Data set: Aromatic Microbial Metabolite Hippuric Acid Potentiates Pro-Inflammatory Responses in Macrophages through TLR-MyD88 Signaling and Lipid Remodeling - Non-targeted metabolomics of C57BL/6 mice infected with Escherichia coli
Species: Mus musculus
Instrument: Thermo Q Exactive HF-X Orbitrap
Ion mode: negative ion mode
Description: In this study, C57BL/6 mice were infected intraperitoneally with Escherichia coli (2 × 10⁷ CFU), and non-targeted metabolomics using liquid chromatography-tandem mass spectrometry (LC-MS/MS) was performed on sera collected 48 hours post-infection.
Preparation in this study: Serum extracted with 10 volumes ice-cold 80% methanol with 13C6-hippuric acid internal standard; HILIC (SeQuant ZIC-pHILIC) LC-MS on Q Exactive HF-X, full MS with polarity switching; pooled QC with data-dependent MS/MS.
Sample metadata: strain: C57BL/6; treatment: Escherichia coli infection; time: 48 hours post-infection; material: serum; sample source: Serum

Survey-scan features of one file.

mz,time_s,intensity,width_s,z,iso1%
84.009,296,1.4e6,6,-,-
186.045,296,7.1e5,6,-,-
197.032,296,6.4e5,10,-,-
301.056,296,3.1e5,29,-,-
287.008,296,2.7e5,18,-,-
135.971,297,5.2e5,123,-,-
299.008,297,3.3e5,20,-,-
143.108,298,3.2e6,8,-,-
138.020,298,3.2e6,19,-,-
144.030,298,2.0e6,17,1,7
126.020,298,7.7e5,30,-,-
106.981,298,3.0e5,24,-,-
104.012,298,2.2e5,17,-,-
91.022,299,2.9e6,4,-,-
243.124,299,4.6e5,29,1,17
110.036,300,8.8e5,20,-,-
116.928,300,6.6e5,31,-,-
79.957,300,6.2e5,7,-,-
121.058,300,2.0e5,12,-,-
103.013,302,2.5e5,12,-,-
89.017,302,2.0e5,7,-,-
144.030,303,1.8e6,24,-,-
164.072,303,1.4e6,4,-,-
249.007,304,3.3e6,23,1,7
322.071,304,2.8e5,18,-,-
101.061,305,2.1e6,9,-,-
157.123,306,2.7e6,14,-,-
121.029,306,2.4e6,27,-,-
79.957,306,4.1e5,10,-,-
143.108,307,3.0e6,6,-,-
115.076,311,2.4e6,27,-,-
174.099,311,9.2e5,6,-,-
193.072,312,5.9e5,21,-,-
151.040,312,3.8e5,186,-,-
112.986,313,3.2e6,12,-,-
101.061,313,2.0e6,10,-,-
160.061,313,1.2e6,8,1,7
73.029,313,1.2e6,8,-,-
374.078,313,3.6e5,27,1,15
147.045,314,4.4e5,7,-,-
